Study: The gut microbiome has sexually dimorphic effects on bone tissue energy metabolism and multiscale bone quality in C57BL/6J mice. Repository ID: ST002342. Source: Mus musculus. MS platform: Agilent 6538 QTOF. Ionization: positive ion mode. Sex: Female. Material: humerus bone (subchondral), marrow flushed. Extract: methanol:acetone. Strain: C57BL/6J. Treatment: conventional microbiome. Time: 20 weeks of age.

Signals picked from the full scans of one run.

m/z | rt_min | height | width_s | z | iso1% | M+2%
315.187 | 0.53 | 2.0e3 | 37 | - | - | -
298.022 | 0.53 | 1.7e3 | 38 | - | - | -
284.326 | 0.53 | 1.4e3 | 40 | - | - | -
291.116 | 0.55 | 2.6e3 | 7 | - | - | -
303.135 | 0.55 | 1.1e3 | 19 | - | - | -
146.999 | 0.55 | 1.1e3 | 18 | - | - | -
240.171 | 0.55 | 1.0e3 | 33 | - | - | -
107.070 | 0.57 | 3.0e3 | 37 | - | - | -
151.126 | 0.57 | 2.5e3 | 19 | - | - | -
106.955 | 0.57 | 1.5e3 | 34 | - | - | -
311.002 | 0.57 | 1.4e3 | 26 | - | - | -
413.261 | 0.57 | 1.3e3 | 30 | - | - | -
111.088 | 0.60 | 3.7e3 | 40 | - | - | -
176.141 | 0.60 | 3.4e3 | 40 | - | - | -
131.959 | 0.60 | 2.9e3 | 41 | - | - | -
233.072 | 0.60 | 2.6e3 | 16 | - | - | -
213.144 | 0.60 | 2.4e3 | 34 | - | - | -
288.150 | 0.60 | 2.2e3 | 39 | - | - | -
431.060 | 0.60 | 1.9e3 | 35 | - | - | -
315.088 | 0.60 | 1.8e3 | 33 | - | - | -
263.081 | 0.60 | 1.2e3 | 11 | - | - | -
164.139 | 0.62 | 3.2e3 | 41 | - | - | -
198.993 | 0.62 | 1.5e3 | 11 | - | - | -
296.289 | 0.62 | 1.5e3 | 23 | - | - | -
128.140 | 0.62 | 1.4e3 | 40 | - | - | -
333.156 | 0.62 | 1.1e3 | 10 | - | - | -
188.026 | 0.64 | 3.4e3 | 37 | - | - | -
136.045 | 0.64 | 2.3e3 | 41 | - | - | -
189.010 | 0.64 | 1.6e3 | 14 | - | - | -
289.155 | 0.64 | 1.4e3 | 40 | - | - | -
122.172 | 0.64 | 8.2e2 | 11 | - | - | -
261.128 | 0.66 | 7.4e3 | 42 | - | - | -
274.058 | 0.66 | 2.2e3 | 25 | - | - | -
133.980 | 0.66 | 2.0e3 | 37 | - | - | -
282.277 | 0.66 | 1.2e3 | 14 | - | - | -
329.100 | 0.66 | 1.1e3 | 10 | - | - | -
144.977 | 0.69 | 4.1e3 | 40 | - | - | -
120.983 | 0.69 | 3.3e3 | 39 | - | - | -
337.097 | 0.69 | 1.5e3 | 12 | - | - | -
486.371 | 0.69 | 1.3e3 | 34 | - | - | -
